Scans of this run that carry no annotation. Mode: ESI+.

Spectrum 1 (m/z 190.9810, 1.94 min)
'102.9698': 26, '103.9556': 35, '105.9630': 73, '113.0625': 59, '115.0744': 30, '121.9730': 100, '122.9878': 32, '126.0004': 42, '126.9377': 35, '131.9600': 34, '134.0678': 33, '144.9803': 79, '145.9527': 41, '148.9558': 28, '149.9533': 74, '152.0108': 24, '156.0771': 34, '166.9616': 30, '167.0235': 18, '167.9602': 57, '168.9661': 41, '173.9782': 33, '174.1131': 15, '184.1405': 8

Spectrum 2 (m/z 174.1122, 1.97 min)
'83.0113': 16, '96.0823': 14, '102.9464': 11, '114.9902': 16, '116.9729': 31, '132.0027': 37, '135.0259': 10, '139.0696': 11, '146.0860': 5, '156.1043': 44, '157.9962': 9, '164.9766': 15, '174.1106': 100

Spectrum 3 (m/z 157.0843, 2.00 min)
'97.0662': 48, '100.1145': 44, '106.9911': 76, '116.9795': 81, '128.9508': 40, '139.1105': 48, '143.0710': 55, '157.0860': 100

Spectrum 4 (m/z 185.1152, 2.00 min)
'105.0635': 11, '115.9628': 6, '117.9790': 10, '121.9524': 6, '125.9844': 19, '126.1237': 3, '126.9588': 11, '141.9547': 22, '142.9595': 10, '156.9936': 10, '161.9450': 13, '161.9719': 7, '163.9406': 8, '167.1064': 13, '168.1044': 14, '181.9462': 14, '185.1141': 100

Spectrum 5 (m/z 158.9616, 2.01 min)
'90.9438': 17, '102.0943': 27, '106.9902': 51, '113.9600': 5, '114.0879': 60, '116.9715': 24, '117.9366': 44, '125.0014': 67, '128.9473': 47, '131.9734': 17, '135.9542': 21, '141.9564': 33, '146.1612': 6, '155.0234': 22, '158.9587': 100

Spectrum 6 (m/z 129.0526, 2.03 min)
'114.9493': 22, '129.0536': 100

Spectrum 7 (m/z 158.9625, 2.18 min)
'97.0112': 22, '98.9002': 24, '102.0560': 23, '106.9914': 100, '114.0907': 52, '116.9796': 62, '119.0390': 25, '125.0010': 19, '128.9461': 45, '130.0054': 26, '135.9328': 16, '135.9481': 17, '140.0246': 39, '141.9576': 77, '143.9865': 22, '146.9625': 61

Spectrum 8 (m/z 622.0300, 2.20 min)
'178.9431': 3, '212.9119': 4, '227.9249': 2, '228.9052': 3, '228.9678': 2, '229.9911': 2, '248.9760': 3, '253.9425': 3, '288.9331': 3, '290.9843': 3, '292.9224': 2, '309.9417': 3, '329.9571': 2, '331.9454': 4, '333.9456': 5, '349.9518': 2, '354.9457': 2, '357.9669': 4, '373.9654': 2, '391.9744': 2, '393.9761': 11, '415.9877': 3, '416.9667': 2, '455.9834': 2, '460.8639': 3, '477.9814': 2, '485.9062': 2, '496.0086': 4, '504.6639': 2, '520.0109': 3, '522.3125': 2, '526.9758': 2, '540.0123': 9, '540.9996': 4, '558.0070': 4, '622.0294': 100

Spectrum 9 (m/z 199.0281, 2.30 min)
'124.9673': 16, '128.9528': 24, '130.0075': 22, '134.9860': 11, '149.9826': 18, '158.0049': 17, '158.9618': 100, '159.1579': 24, '159.9699': 25, '162.9865': 11, '163.1062': 20, '176.0151': 55, '176.9800': 27, '180.1511': 19, '181.0953': 15, '181.1221': 20, '183.8786': 13

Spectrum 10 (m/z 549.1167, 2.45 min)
'186.0318': 15, '204.0410': 4, '271.0297': 5, '279.0913': 100, '280.0929': 14, '281.0975': 6

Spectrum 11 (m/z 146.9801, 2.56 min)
'95.0489': 39, '123.9628': 33, '124.0621': 9, '126.0217': 14, '128.9585': 23, '128.9868': 28, '130.0076': 100, '133.9599': 20, '146.9808': 90

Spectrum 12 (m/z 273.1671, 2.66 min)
'92.9574': 14, '96.8554': 4, '108.0871': 7, '119.0867': 21, '119.8539': 4, '134.9615': 4, '135.1154': 13, '179.1069': 18, '196.0351': 11, '206.1338': 19, '212.9748': 19, '213.1258': 17, '223.1105': 16, '225.9823': 23, '226.9501': 16, '229.1078': 3, '237.1608': 11, '246.9667': 8, '249.0055': 17, '255.0823': 19, '256.2784': 19, '257.0384': 8, '268.9889': 17, '271.1604': 20, '273.1662': 100

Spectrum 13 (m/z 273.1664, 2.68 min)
'107.0694': 19, '114.0921': 26, '120.9561': 19, '131.0872': 18, '146.0977': 16, '147.0219': 8, '159.9449': 20, '161.0248': 17, '166.9464': 18, '166.9942': 19, '185.1530': 25, '191.9377': 18, '201.1206': 7, '209.1214': 23, '213.0851': 19, '218.9559': 17, '219.0662': 14, '224.0514': 15, '227.0364': 20, '231.0020': 14, '239.0697': 21, '255.2269': 10, '258.0933': 14, '273.1674': 100

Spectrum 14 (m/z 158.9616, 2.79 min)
'97.9689': 28, '107.0001': 58, '116.9698': 51, '117.9314': 48, '131.1537': 18, '131.9674': 51, '135.0226': 68, '135.9461': 95, '141.1271': 54, '141.9569': 100, '146.9582': 34, '148.0168': 10, '150.9589': 12, '158.9626': 43

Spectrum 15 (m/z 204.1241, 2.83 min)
'76.0739': 14, '80.0125': 2, '144.0080': 16, '145.9429': 19, '152.0311': 16, '157.8952': 12, '157.9684': 23, '159.9219': 10, '162.9642': 7, '168.1150': 11, '170.1160': 14, '175.1169': 10, '175.9723': 4, '177.0438': 11, '179.0018': 14, '182.0968': 6, '186.1118': 36, '186.9598': 12, '187.0387': 13, '188.0553': 16, '202.0217': 8, '204.1225': 100

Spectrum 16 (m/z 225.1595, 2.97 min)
'85.1022': 20, '89.0558': 14, '122.9764': 19, '131.0690': 13, '140.9980': 13, '141.1306': 3, '141.9602': 27, '149.8207': 3, '151.0974': 6, '152.0283': 4, '154.9902': 17, '165.9447': 11, '182.9818': 10, '184.9730': 2, '196.0973': 13, '197.0014': 14, '200.9712': 6, '205.0373': 12, '207.9695': 14, '209.1626': 20, '225.1606': 100

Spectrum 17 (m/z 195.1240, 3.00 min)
'103.0817': 67, '107.0620': 57, '111.0866': 83, '126.9676': 70, '135.0491': 100, '142.9743': 16, '151.0571': 51, '153.9466': 38, '153.9715': 87, '155.9695': 49, '163.0346': 33, '164.0535': 85, '166.0481': 63, '166.8295': 16, '171.9503': 70, '177.1116': 62, '186.8975': 61

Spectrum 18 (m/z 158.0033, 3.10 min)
'93.0669': 20, '96.0889': 21, '102.0877': 21, '106.9936': 66, '114.0947': 16, '114.9579': 14, '116.9792': 70, '117.0043': 5, '117.9261': 15, '117.9826': 28, '125.0023': 49, '128.9518': 32, '130.0630': 20, '135.0284': 27, '143.0085': 10, '158.0063': 100

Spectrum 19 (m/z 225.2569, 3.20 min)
'95.0847': 37, '105.0138': 46, '114.0863': 46, '114.9514': 45, '123.0785': 43, '141.9566': 76, '146.1024': 30, '148.0225': 12, '152.9960': 41, '157.0217': 55, '159.9656': 57, '162.2133': 9, '165.1258': 42, '165.9653': 26, '166.9776': 42, '176.9479': 9, '182.9824': 31, '184.9838': 43, '189.1073': 40, '202.9878': 33, '207.1307': 36, '207.1585': 72, '209.1520': 100

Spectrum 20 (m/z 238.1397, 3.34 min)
'115.9586': 33, '119.8392': 7, '122.9648': 42, '135.0776': 29, '136.1215': 60, '136.9230': 11, '155.0129': 27, '170.9967': 39, '174.0080': 35, '175.1409': 12, '185.1355': 38, '196.9627': 21, '209.0340': 36, '209.1296': 33, '213.9173': 19, '215.9329': 45, '221.1329': 100, '238.1378': 55

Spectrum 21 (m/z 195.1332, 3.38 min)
'125.9923': 12, '131.0787': 88, '133.8387': 20, '137.0503': 82, '153.9506': 84, '154.9473': 73, '176.0921': 90, '177.1169': 75, '179.0873': 80, '179.0964': 100

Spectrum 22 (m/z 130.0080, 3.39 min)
'78.9960': 22, '89.9397': 12, '113.0570': 14, '123.9683': 14, '130.0072': 100

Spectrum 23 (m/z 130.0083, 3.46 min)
'78.9948': 13, '87.9452': 3, '88.9801': 19, '90.9433': 13, '102.0152': 5, '111.0406': 10, '113.9639': 11, '130.0089': 100

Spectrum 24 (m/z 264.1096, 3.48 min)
'100.9653': 29, '107.0723': 29, '112.9707': 24, '115.0801': 25, '120.9738': 21, '138.9882': 48, '139.9908': 19, '147.1113': 12, '147.9821': 23, '154.9818': 16, '155.0860': 33, '160.8425': 7, '163.0773': 50, '166.8995': 17, '178.9459': 24, '180.0121': 22, '190.1184': 27, '194.0324': 34, '206.0507': 28, '210.9364': 31, '220.1026': 33, '222.9564': 15, '223.0758': 13, '241.0924': 100, '241.1579': 10, '242.0835': 6, '244.1118': 45, '247.1072': 27, '247.1540': 30

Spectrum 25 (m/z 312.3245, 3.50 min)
'85.1021': 74, '85.1132': 51, '99.1153': 73, '101.0623': 70, '108.0477': 54, '113.0635': 74, '121.0977': 55, '127.1517': 32, '137.0596': 49, '137.0946': 31, '141.1598': 46, '156.0714': 100, '167.1060': 42, '169.1783': 68, '195.1276': 39, '197.1291': 51, '211.1031': 43, '211.2573': 63, '234.9734': 50, '237.1078': 38, '245.0954': 68, '248.9042': 34, '266.9094': 46, '268.0646': 48, '269.1070': 48, '270.0208': 58, '270.0836': 47, '277.0023': 58, '278.9595': 32, '279.1333': 50, '282.0370': 36, '288.0671': 37, '290.1131': 62, '293.2238': 62, '294.8458': 45, '299.1570': 68

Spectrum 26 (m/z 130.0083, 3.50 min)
'95.0474': 19, '96.9598': 14, '102.0111': 16, '102.0915': 12, '112.0717': 13, '113.0634': 16, '115.9610': 16, '130.0088': 100

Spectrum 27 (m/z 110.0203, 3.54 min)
'80.9460': 27, '82.9945': 36, '87.0029': 53, '96.0138': 21, '96.9984': 22, '98.1193': 6, '99.0126': 100, '99.9570': 4, '110.0196': 65

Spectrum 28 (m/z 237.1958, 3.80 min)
'93.9009': 4, '95.0824': 12, '145.0481': 16, '163.0758': 11, '166.9431': 17, '166.9690': 11, '173.9624': 20, '179.0850': 15, '180.1355': 14, '180.8770': 20, '197.0781': 14, '197.9668': 13, '203.1433': 18, '203.8568': 23, '213.9398': 18, '215.9235': 12, '215.9897': 11, '221.1377': 12, '230.9579': 14, '232.9277': 4, '233.9837': 4, '235.1880': 4, '237.1983': 100

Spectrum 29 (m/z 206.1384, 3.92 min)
'76.0818': 3, '81.0286': 16, '87.0457': 14, '87.0830': 2, '97.0913': 9, '99.0048': 11, '113.9647': 13, '134.0688': 9, '136.9839': 16, '145.8537': 3, '157.0091': 19, '159.9677': 12, '160.0000': 9, '173.0033': 9, '176.9682': 16, '179.2208': 3, '180.9939': 12, '187.1196': 10, '187.9928': 6, '188.1341': 12, '206.1401': 100

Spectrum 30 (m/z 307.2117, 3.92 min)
'95.1186': 73, '101.0226': 48, '108.0726': 66, '111.0773': 56, '121.0188': 62, '137.0074': 100, '142.1328': 52, '149.1315': 64, '153.0042': 37, '157.9901': 45, '161.0766': 54, '165.1260': 36, '172.0187': 64, '177.0864': 37, '188.1023': 62, '191.1027': 49, '198.8174': 13, '205.1057': 32, '206.1024': 45, '223.1148': 64, '236.8948': 38, '243.0444': 24, '243.0892': 50, '248.0090': 65, '251.1714': 41, '262.0361': 62, '263.9766': 8, '271.1828': 50, '288.0952': 44, '289.1427': 75, '290.1759': 41, '290.2010': 20, '305.1251': 45, '305.2452': 50

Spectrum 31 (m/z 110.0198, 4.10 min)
'87.0046': 100, '90.0065': 35, '92.8988': 36, '99.0132': 74, '108.0250': 43, '110.0190': 66

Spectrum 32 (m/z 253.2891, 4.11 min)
'90.9773': 77, '95.0889': 92, '109.0706': 77, '111.0788': 65, '116.0801': 73, '147.1121': 78, '163.1500': 50, '181.1510': 84, '189.8983': 17, '190.0006': 63, '197.1493': 61, '200.0123': 69, '201.1645': 83, '207.9675': 95, '212.0119': 50, '217.1368': 61, '221.2286': 94, '222.1532': 45, '229.9875': 49, '234.1693': 100, '237.1899': 41, '248.0015': 39

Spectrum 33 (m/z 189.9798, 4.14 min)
'105.9613': 26, '106.9456': 14, '121.9658': 100, '122.9863': 21, '131.9632': 22, '139.0056': 23, '139.9863': 24, '144.9826': 45, '145.0424': 20, '146.0018': 24, '147.1066': 23, '148.9296': 17, '148.9544': 18, '149.9406': 41, '152.1095': 14, '156.9862': 22, '157.0985': 5, '166.9637': 41, '167.9467': 20, '167.9763': 14, '168.9873': 21, '172.0404': 46

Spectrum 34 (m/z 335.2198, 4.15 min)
'95.0891': 23, '137.0152': 13, '143.0815': 9, '145.0854': 21, '165.1241': 13, '171.0138': 17, '177.1233': 10, '179.0731': 5, '179.1418': 16, '183.1519': 13, '189.0575': 9, '193.1578': 6, '218.9353': 8, '225.0481': 11, '227.1230': 15, '251.1124': 14, '252.9694': 16, '261.1306': 16, '266.1830': 12, '275.0813': 15, '287.1071': 17, '290.1233': 18, '291.2587': 10, '296.0204': 11, '311.0919': 9, '312.8333': 13, '315.1918': 6, '316.2032': 6, '317.3032': 16, '318.1808': 13, '318.2424': 12, '318.2915': 9, '319.2340': 7, '320.2918': 10, '333.2023': 10, '335.2188': 100

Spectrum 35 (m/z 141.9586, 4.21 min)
'90.9457': 36, '97.9673': 100, '103.9887': 8, '116.9614': 31, '117.9790': 21, '120.0237': 37, '128.9505': 50

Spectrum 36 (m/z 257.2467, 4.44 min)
'95.0827': 21, '101.0568': 20, '104.9967': 13, '105.0696': 17, '109.0994': 14, '113.9652': 15, '117.1004': 19, '126.0980': 20, '127.1185': 20, '139.9891': 20, '141.1353': 23, '142.9852': 15, '149.0901': 17, '163.1449': 11, '168.1493': 16, '173.9426': 7, '176.9739': 18, '185.1305': 20, '187.1407': 16, '205.1709': 12, '215.1433': 15, '216.0148': 16, '217.0813': 23, '219.0952': 14, '223.1666': 30, '233.0529': 10, '237.1400': 10, '238.1465': 16, '238.1929': 22, '239.2145': 11, '239.2465': 13, '251.1080': 17, '252.1264': 13, '257.2472': 100

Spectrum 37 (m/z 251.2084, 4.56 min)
'101.0464': 11, '111.1202': 16, '113.1443': 14, '115.0613': 5, '117.0904': 17, '123.1164': 16, '128.9976': 10, '133.1063': 17, '133.9658': 19, '150.1112': 4, '170.9948': 8, '172.0342': 15, '175.1328': 13, '181.1569': 10, '208.9098': 13, '208.9573': 12, '214.0228': 10, '217.2017': 19, '223.1939': 19, '241.1010': 10, '245.9661': 11, '251.2112': 100

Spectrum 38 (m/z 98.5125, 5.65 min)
'89.5059': 27, '91.1107': 4, '98.5120': 100

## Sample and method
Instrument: maXis
Preparation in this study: Saliva extracted with methanol-water (4:1); reverse-phase C18 LC-MS/MS, positive electrospray ionisation, maXis QTOF; features processed with MZmine2 and GNPS.
Run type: pooled QC
Method: C18 reverse phase, ESI positive, maXis
Study: Children Saliva
Keywords: Saliva Childhood Caries Health
